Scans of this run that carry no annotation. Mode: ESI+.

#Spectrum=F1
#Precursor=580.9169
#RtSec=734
m/z (Th)	height
579.3754	20
563.3762	31
522.3998	29
521.3954	17
506.3308	20
505.3315	48
448.2938	19
447.2933	100
409.2674	27
390.2541	19
389.2500	87
337.1006	24
331.2081	27
291.2206	16
233.1793	34
175.1334	46
157.1230	27
117.0901	80

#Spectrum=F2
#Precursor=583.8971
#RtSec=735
m/z (Th)	height
583.8939	100
582.3510	4
581.3654	4
563.3762	8
521.3944	6
506.3388	3
505.3337	13
503.3161	4
448.2956	6
447.2909	13
409.2627	4
389.2539	11
331.2008	5
325.2069	4
255.1569	5
186.1261	3
175.1313	5
117.0911	7

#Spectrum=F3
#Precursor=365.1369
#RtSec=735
m/z (Th)	height
365.1354	100
321.1773	6
320.2186	5
319.3199	5
263.0922	5
251.0875	5
243.0983	8
237.1585	5
237.1086	5
235.0957	5
206.1179	5
198.1208	5
192.1070	5
191.0653	8
173.1451	7
137.1359	5
123.1127	5
107.0562	7

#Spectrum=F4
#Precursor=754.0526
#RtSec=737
m/z (Th)	height
754.0491	11
752.4990	26
751.4952	50
750.4850	7
371.2372	11
347.2768	8
301.2185	7
289.2360	12
243.1732	12
233.1734	12
231.1940	46
214.1528	15
185.1335	18
175.1333	16
174.1571	13
173.1538	100
117.0904	32
115.1130	35

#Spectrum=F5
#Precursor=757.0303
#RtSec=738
m/z (Th)	height
757.0333	100
755.4964	6
755.0571	4
754.5574	10
754.4996	5
754.0580	8
753.4552	4
429.2785	5
387.2767	4
369.2618	4
365.1369	4
243.1757	7
231.1957	18
214.1551	9
185.1346	12
173.1530	27
117.0932	5
115.1119	16

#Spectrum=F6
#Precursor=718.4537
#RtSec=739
m/z (Th)	height
718.4476	100
716.5054	8
716.4418	10
715.4629	8
659.4660	11
659.4284	11
658.4313	50
656.4053	8
602.3551	8
601.4065	8
598.4155	10
430.2214	7
352.1688	8
334.1750	11
288.1568	10
255.1237	14
237.1116	19
233.2253	9

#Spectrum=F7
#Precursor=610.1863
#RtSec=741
m/z (Th)	height
608.3691	9
607.4079	12
418.9937	11
415.0348	8
373.0767	8
357.0665	16
356.0710	27
355.0710	100
344.9733	10
299.0618	35
285.0081	31
282.0526	9
277.2046	8
240.0946	17
239.0936	42
225.0393	13
221.0861	8
167.0539	26

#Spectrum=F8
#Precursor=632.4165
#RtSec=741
m/z (Th)	height
632.4141	100
630.3817	8
573.3956	11
572.3919	28
520.2812	8
460.2629	16
375.3803	7
355.0755	9
337.1035	6
308.1461	15
300.0625	6
288.1255	8
251.0900	11
249.1078	10
244.1339	8
212.0979	7
211.0969	31
209.0813	14

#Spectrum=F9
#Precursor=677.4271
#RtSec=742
m/z (Th)	height
677.4224	100
675.4815	8
675.4288	6
643.4310	5
619.4151	6
618.4017	5
617.4008	21
565.2935	5
505.2781	4
377.2072	6
366.1415	10
365.1331	41
337.1068	22
293.1383	7
275.1255	4
265.1476	5
248.1377	4
247.1318	6

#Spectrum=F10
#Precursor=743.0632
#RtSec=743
m/z (Th)	height
741.5109	27
741.4120	14
740.5175	30
487.3495	14
429.4052	11
349.2524	10
307.2490	11
291.2034	11
234.1801	22
233.1725	37
231.1908	12
175.1361	18
173.1515	100
155.1030	18
136.0918	10
117.0924	29
115.1091	16
108.0953	12

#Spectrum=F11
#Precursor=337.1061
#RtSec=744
m/z (Th)	height
337.1045	29
335.3488	5
295.1601	4
294.1729	4
275.1582	3
262.2318	5
251.1057	4
238.1494	4
225.1304	23
224.1286	100
195.0918	11
191.1016	4
190.1384	4
152.1092	5
134.0968	3
132.0501	4
123.1172	4
99.0435	4

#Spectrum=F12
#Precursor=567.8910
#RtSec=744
m/z (Th)	height
566.3702	22
565.4236	15
565.3656	37
415.2630	15
377.2047	20
375.2070	14
299.2975	15
282.2760	19
254.1380	18
240.1568	14
221.1410	22
210.1206	30
177.1099	57
166.0895	26
144.0741	14
134.0914	18
133.0856	100
124.0811	15

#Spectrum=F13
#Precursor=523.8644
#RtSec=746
m/z (Th)	height
522.3582	19
521.3463	100
463.3433	15
413.2892	18
377.2122	30
333.1876	29
327.1957	22
283.1765	27
279.1176	16
264.1197	21
251.1217	18
239.0949	15
197.1285	15
188.1019	30
177.1123	48
166.0915	34
133.0860	24
131.0670	19

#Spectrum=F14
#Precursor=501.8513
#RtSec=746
m/z (Th)	height
500.3370	46
499.3051	100
499.2555	23
462.2680	17
461.2749	24
445.3548	19
443.3429	16
423.2490	18
419.2360	20
377.2162	32
333.1975	21
327.2019	20
289.1641	22
251.1288	20
219.1223	15
177.1137	57
134.0820	18
133.0844	60

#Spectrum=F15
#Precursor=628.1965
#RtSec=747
m/z (Th)	height
373.0813	9
371.0995	18
360.0274	9
359.0279	31
357.0679	15
356.0696	29
355.0693	100
303.0193	11
301.0594	8
300.0633	14
299.0609	54
285.0090	34
281.0510	11
226.0434	8
225.0434	29
224.0630	8
223.0632	56
167.0551	12

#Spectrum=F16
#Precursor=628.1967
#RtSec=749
m/z (Th)	height
373.0867	8
371.1016	20
360.0270	10
359.0268	32
357.0682	23
356.0692	35
355.0696	100
303.0218	15
301.0605	8
300.0627	17
299.0615	64
285.0094	38
281.0493	11
226.0418	11
225.0426	46
224.0628	12
223.0630	56
167.0548	10

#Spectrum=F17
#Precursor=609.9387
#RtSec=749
m/z (Th)	height
607.4096	22
564.3734	21
563.3750	51
505.3309	92
448.2924	22
447.2898	80
429.2786	23
389.2492	100
355.0716	36
331.2072	37
313.1960	31
291.2115	20
233.1758	62
176.1357	20
175.1324	58
157.1219	21
117.0912	49
115.0774	26

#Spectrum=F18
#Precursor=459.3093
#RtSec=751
m/z (Th)	height
459.3061	100
457.3435	11
457.2886	1
403.2541	1
401.2225	1
399.1527	1
388.2877	1
368.1104	1
345.1517	1
333.2031	1
221.0817	1
191.0294	1
179.0720	1
123.0812	1
122.0697	1
111.0498	1
109.1027	1
95.0844	1

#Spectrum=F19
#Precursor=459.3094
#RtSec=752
m/z (Th)	height
459.3076	100
457.3489	30

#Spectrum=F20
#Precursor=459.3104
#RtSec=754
m/z (Th)	height
459.3085	100
457.3496	57
157.0502	2

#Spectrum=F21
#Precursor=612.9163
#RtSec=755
m/z (Th)	height
612.9138	100
611.3930	5
564.3796	9
563.4103	6
506.3364	6
505.3317	16
448.2910	6
447.2906	10
447.2454	4
390.2513	7
389.2531	11
331.2088	13
310.1744	4
283.2621	8
233.1722	7
175.1339	6
157.1213	5
117.0895	7

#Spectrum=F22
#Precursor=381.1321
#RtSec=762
m/z (Th)	height
381.1318	100
379.3434	6
379.2168	5
337.2254	5
336.2286	33
291.1728	18
279.1687	5
235.0895	4
234.1170	17
225.1590	12
219.1554	5
206.1183	4
180.0997	5
178.1237	7
139.8805	4
126.0938	6
121.0648	4
105.0527	5

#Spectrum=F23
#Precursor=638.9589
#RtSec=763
m/z (Th)	height
637.4271	55
636.4154	30
621.4203	28
563.3818	50
505.3325	59
477.3216	30
447.2915	49
423.2917	27
389.2545	50
335.1957	60
331.2078	35
317.1838	23
291.2108	33
233.1706	66
175.1333	95
157.1215	49
117.0919	100
115.0748	29

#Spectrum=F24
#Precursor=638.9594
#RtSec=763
m/z (Th)	height
637.4517	38
621.4308	35
563.3842	34
545.3557	22
505.3341	56
477.3190	100
447.2975	67
389.2519	49
335.1980	51
331.2058	33
244.1625	24
234.1798	23
233.1755	31
186.1245	22
175.1316	94
157.1053	21
117.0920	72
115.0777	30

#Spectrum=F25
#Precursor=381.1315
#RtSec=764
m/z (Th)	height
381.1281	100
379.2058	6
337.2302	11
336.2235	11
323.1431	5
322.2119	6
305.1867	4
293.1944	5
292.1779	10
291.1718	17
263.1733	4
237.1320	6
234.1146	9
225.1571	9
166.0847	4
126.0938	7
103.0155	6
95.0873	5

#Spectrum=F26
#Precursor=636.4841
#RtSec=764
m/z (Th)	height
563.3775	32
553.4127	22
505.3321	60
447.2930	78
423.2863	27
407.3089	30
389.2485	42
381.2683	25
335.1935	53
331.2038	25
291.2193	44
283.2607	36
233.1759	68
215.1682	26
175.1327	100
117.0905	58
115.0747	22
108.0855	43

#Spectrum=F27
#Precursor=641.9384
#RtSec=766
m/z (Th)	height
641.9360	100
639.4567	6
622.4271	5
621.4116	6
564.3737	7
563.3790	14
505.3391	14
478.3194	6
477.3233	9
448.2955	9
447.2922	21
389.2532	18
331.2079	9
313.1941	5
233.1756	7
186.1218	8
175.1336	7
117.0898	15

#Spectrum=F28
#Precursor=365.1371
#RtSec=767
m/z (Th)	height
365.1349	100
363.2772	11
305.2451	6
293.1030	6
281.2123	6
265.1031	8
256.1322	9
236.1351	7
219.1745	8
204.0741	7
179.0757	8
163.0693	7
149.0558	8
135.0795	8
131.0871	10
131.0058	7
121.0992	7
121.0638	8

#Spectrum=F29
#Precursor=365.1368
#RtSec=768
m/z (Th)	height
365.1346	100
324.3719	6
305.2485	6
293.1660	6
279.1268	6
277.1514	8
255.1789	8
253.0920	5
243.0963	8
207.1714	7
206.1253	8
201.0956	6
190.0934	7
171.1148	5
149.0965	7
147.0787	6
133.0797	6
105.0321	6

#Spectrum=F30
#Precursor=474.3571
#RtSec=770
m/z (Th)	height
474.3552	100
472.3343	9
471.3457	5
417.2946	3
363.2309	11
362.2283	20
349.1482	3
337.0929	3
268.1122	3
263.1653	3
250.1047	3
193.0865	3
169.0757	3
165.1303	2
156.0820	4
125.0476	3
109.1130	3
97.1008	3

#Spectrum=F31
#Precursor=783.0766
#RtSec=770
m/z (Th)	height
783.0813	19
781.5052	14
781.1188	11
780.5276	36
779.5464	39
543.3879	14
429.2784	12
369.2548	11
349.2554	12
272.1964	12
233.1729	35
231.1951	66
214.1522	15
175.1308	21
174.1504	17
173.1540	100
117.0940	29
115.1121	32

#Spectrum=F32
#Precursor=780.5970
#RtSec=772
m/z (Th)	height
778.4978	13
777.5214	9
777.4882	8
719.5087	9
307.2404	8
289.2395	12
272.1986	7
243.1748	9
233.1745	20
231.1945	28
214.1507	9
185.1391	9
175.1308	25
174.1591	16
173.1535	100
159.1378	10
117.0912	25
115.1121	14

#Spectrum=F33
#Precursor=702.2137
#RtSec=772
m/z (Th)	height
431.0822	10
429.0882	19
373.0851	18
371.0983	22
360.0289	24
359.0293	36
357.0642	17
356.0747	26
355.0679	100
341.0174	14
301.0568	11
300.0639	10
299.0631	58
285.0103	20
281.0531	12
225.0411	21
223.0629	53
167.0557	23

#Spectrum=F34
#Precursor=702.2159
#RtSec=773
m/z (Th)	height
429.0890	23
371.1016	22
361.0251	12
360.0281	23
359.0291	63
357.0681	22
356.0698	39
355.0708	100
341.0215	12
303.0216	17
300.0623	14
299.0613	81
297.0820	11
285.0088	32
281.0513	12
225.0428	27
223.0639	50
167.0557	13

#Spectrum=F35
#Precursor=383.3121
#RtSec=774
m/z (Th)	height
383.3127	100
381.2844	55
381.1320	91
337.2336	9
336.2260	34
322.2132	8
292.1816	8
291.1743	22
273.1476	8
263.1740	10
234.1104	30
225.1569	27
187.1162	12
181.1061	7
166.0807	8
165.0792	9
126.0909	22
123.0338	9

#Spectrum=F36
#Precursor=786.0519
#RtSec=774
m/z (Th)	height
786.0514	100
784.1204	6
783.5659	13
783.0636	7
737.5118	5
445.3137	8
429.2789	5
371.2394	6
272.6985	5
272.1983	10
243.1754	7
231.1939	14
214.1559	10
185.1341	16
174.1555	5
173.1541	45
115.1128	15
101.0697	6

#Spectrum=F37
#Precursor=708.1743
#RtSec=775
m/z (Th)	height
708.1703	100
432.0849	13
431.0886	17
374.0972	18
373.1013	27
371.0975	12
365.1347	14
362.0268	16
361.0257	24
359.0675	12
358.0666	17
357.0690	38
356.0693	22
355.0735	24
301.0630	20
299.0688	11
225.0541	12
223.0657	22

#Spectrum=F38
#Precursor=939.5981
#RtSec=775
m/z (Th)	height
939.6006	100
751.4378	3
750.4295	3
733.4204	3
732.4033	3
695.3672	3
638.3047	5
583.3713	4
582.2431	6
528.2974	7
527.2996	11
472.2408	9
471.2366	9
417.1817	3
416.1782	7
415.1765	5
149.0595	4
117.0887	4

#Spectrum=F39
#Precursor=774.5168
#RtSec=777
m/z (Th)	height
774.5125	100
772.4944	8
715.5001	9
714.4919	17
602.3521	4
408.2412	3
359.0237	5
355.0703	7
352.1783	6
335.1698	3
334.1651	11
289.1548	4
288.1519	5
277.1015	3
270.2396	8
173.1543	7
137.0565	3
135.0433	3

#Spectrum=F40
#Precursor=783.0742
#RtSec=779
m/z (Th)	height
783.0701	14
780.5128	9
487.3305	7
429.2833	9
413.2640	11
393.2934	13
347.2823	7
289.2382	19
243.1710	9
233.1752	15
232.1960	9
231.1921	38
214.1567	15
185.1357	19
175.1299	20
173.1539	100
117.0913	17
115.1124	36

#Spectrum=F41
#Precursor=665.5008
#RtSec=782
m/z (Th)	height
663.4428	48
621.4199	22
563.3740	28
551.3234	22
506.3389	26
505.3249	43
447.2926	32
429.2836	29
389.2447	25
309.2315	22
291.2165	22
233.1746	54
186.1223	29
175.1333	100
157.1223	26
137.1066	28
117.0922	67
115.0754	43

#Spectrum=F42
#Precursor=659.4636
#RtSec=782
m/z (Th)	height
659.4596	100
657.5093	6
657.4614	5
602.4217	3
600.4351	3
599.4385	14
578.4654	3
577.4551	6
551.3492	3
548.3402	3
347.1505	3
333.1532	3
317.1202	3
233.1744	6
181.0833	3
179.1034	3
125.0607	3
117.0921	9

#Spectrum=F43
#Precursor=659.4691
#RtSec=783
m/z (Th)	height
659.4600	100
657.4286	6
657.3738	5
600.4459	5
599.4421	17
577.4601	5
547.3314	12
543.3265	4
505.3407	5
447.2866	6
417.2703	7
337.1046	7
334.1303	7
333.1382	12
311.2920	6
239.0923	4
175.1306	6
117.0910	8

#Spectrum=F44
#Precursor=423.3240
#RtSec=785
m/z (Th)	height
423.3192	100
421.3531	5
365.1421	9
307.2027	5
302.0934	5
295.1604	5
271.0956	5
217.0790	6
209.0778	6
200.1109	6
196.9961	5
195.1208	10
193.1298	8
189.0543	5
167.0811	6
132.9892	5
125.0814	5
109.0978	5

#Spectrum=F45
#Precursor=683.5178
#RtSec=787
m/z (Th)	height
683.5145	20
681.4775	13
681.2763	22
646.4462	18
645.4459	20
607.3843	18
552.3339	19
551.3297	27
496.2715	16
495.2799	14
365.1401	14
309.1574	17
308.1481	100
290.1393	19
288.1216	19
262.1448	15
244.1356	14
109.1013	14

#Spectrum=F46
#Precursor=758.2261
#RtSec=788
m/z (Th)	height
505.1134	9
503.1082	12
429.0929	10
415.0401	19
360.0265	17
359.0308	55
355.0651	26
341.0232	10
301.0563	16
300.0605	19
299.0616	100
282.0479	10
281.0537	12
240.0958	10
239.0962	29
225.0410	16
221.0832	8
167.0554	23

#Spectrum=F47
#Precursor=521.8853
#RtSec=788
m/z (Th)	height
519.3606	63
507.3523	50
481.3344	49
461.3481	60
460.3528	57
451.2896	67
431.3634	47
425.3028	58
403.1301	50
371.2426	53
345.2427	51
333.1624	56
268.0923	52
233.0773	99
173.1560	100
158.1275	48
123.0536	52
117.0926	87

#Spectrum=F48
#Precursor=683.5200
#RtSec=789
m/z (Th)	height
681.4821	13
681.2701	9
607.3809	8
552.3095	9
519.3696	15
496.2739	8
495.2611	9
367.1389	8
366.1399	12
326.1612	9
309.1556	11
308.1483	100
306.1339	8
280.1550	24
262.1404	9
251.0919	9
244.1325	10
174.1305	8

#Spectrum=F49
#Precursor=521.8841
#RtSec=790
m/z (Th)	height
520.3519	45
519.3659	84
519.2783	49
501.3644	40
463.3964	47
459.3408	50
429.2802	53
427.2999	44
425.0788	42
372.2402	50
371.2405	41
282.7328	55
267.1184	39
233.1783	38
231.1944	56
175.1339	40
173.1490	100
117.1011	54

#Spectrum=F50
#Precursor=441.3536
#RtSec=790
m/z (Th)	height
441.3578	100
404.2568	8
403.2832	19
396.2333	8
312.1760	9
297.1305	9
292.1782	7
279.0655	7
277.1396	7
273.1614	8
223.1189	7
223.0665	7
177.0885	14
150.0951	7
124.0746	8
124.0486	7
123.0363	7
107.0876	9

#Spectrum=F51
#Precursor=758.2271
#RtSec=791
m/z (Th)	height
504.1075	12
503.1090	15
430.0929	10
429.0900	19
415.0374	34
359.0280	57
355.0716	39
344.9750	11
341.0214	14
301.0593	16
300.0633	25
299.0620	100
281.0511	28
240.0985	11
239.0937	34
225.0444	31
221.0860	13
167.0569	46

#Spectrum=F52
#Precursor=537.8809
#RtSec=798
m/z (Th)	height
525.2895	23
499.3669	10
485.3516	11
441.3257	12
421.2490	12
377.2151	27
333.1883	23
309.1960	13
283.1743	21
225.2607	10
221.1375	38
188.1017	14
177.1140	72
166.0868	11
144.0781	17
134.0866	13
133.0865	100
117.0889	12

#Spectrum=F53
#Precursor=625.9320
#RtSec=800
m/z (Th)	height
623.0288	24
597.3933	18
421.2426	25
377.2151	22
333.1873	27
327.2036	13
313.3176	15
283.1770	30
239.1494	15
221.1376	53
210.1164	17
188.1035	20
177.1119	94
175.0977	19
166.0915	34
155.0985	15
144.0774	29
133.0864	100

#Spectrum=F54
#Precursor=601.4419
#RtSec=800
m/z (Th)	height
599.4500	74
598.3944	18
597.8926	22
421.2375	10
419.2244	12
377.2152	21
333.1890	18
283.1777	17
265.1656	16
239.1497	11
221.1385	29
188.1018	16
177.1124	72
166.0888	14
155.0982	11
144.0755	26
133.0853	100
117.0900	12

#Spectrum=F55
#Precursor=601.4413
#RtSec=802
m/z (Th)	height
599.4515	100
599.3932	10
598.3993	9
597.8893	10
421.2429	10
377.2092	16
333.1910	9
311.2897	13
309.1917	12
283.1730	22
221.1374	18
210.1168	11
177.1129	53
166.0893	8
144.0775	13
133.0862	66
117.0922	15
102.0691	13

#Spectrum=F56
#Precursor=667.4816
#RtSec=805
m/z (Th)	height
665.4563	26
664.4559	19
663.9285	13
552.3313	13
551.3204	11
377.2121	20
313.3091	13
311.2945	17
283.1758	13
265.1621	11
221.1400	26
210.1141	16
188.1024	31
177.1116	100
175.0949	17
166.0888	18
144.0780	30
133.0866	77

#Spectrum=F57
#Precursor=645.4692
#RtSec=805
m/z (Th)	height
645.4744	18
643.4829	41
641.9269	20
377.2057	28
333.1925	15
327.1954	15
313.3118	12
311.2956	40
283.1727	15
265.1642	12
239.1539	17
221.1396	20
188.1047	26
177.1122	83
166.0885	21
144.0770	19
133.0848	100
131.0696	15

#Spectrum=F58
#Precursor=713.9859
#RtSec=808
m/z (Th)	height
713.9811	20
711.9982	12
419.2256	13
377.2134	20
333.1873	18
313.3107	12
283.1768	23
254.1413	11
221.1369	42
210.1142	17
188.1026	24
178.1160	12
177.1112	60
175.0943	12
166.0892	17
144.0763	17
133.0864	100
117.0903	12

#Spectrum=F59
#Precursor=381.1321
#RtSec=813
m/z (Th)	height
381.1325	100
362.2022	8
345.1849	8
338.1751	6
336.2291	22
336.2031	11
323.1382	7
291.1693	14
279.1693	9
247.1593	7
237.1182	10
236.1258	10
234.1094	10
225.1501	9
180.1059	8
179.0822	7
149.0639	7
144.0853	6

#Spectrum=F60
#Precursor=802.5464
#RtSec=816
m/z (Th)	height
802.5453	100
801.0399	22
800.5705	32
800.0425	24
799.5620	22
421.2344	29
357.3320	30
333.1965	24
309.1928	31
254.1410	33
221.1386	53
210.1176	49
188.1009	61
177.1117	70
166.0926	58
144.0741	31
134.0895	22
133.0851	48

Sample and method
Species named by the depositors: Colostethus panamansis
Instrument: maXis
Medium: R2A broth
Setting: ventral skin
Extract: ethyl acetate
Study: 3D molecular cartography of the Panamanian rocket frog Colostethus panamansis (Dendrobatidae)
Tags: Colostethus panamansis, 3D molecular cartography, skin-associated bacteria
Accession: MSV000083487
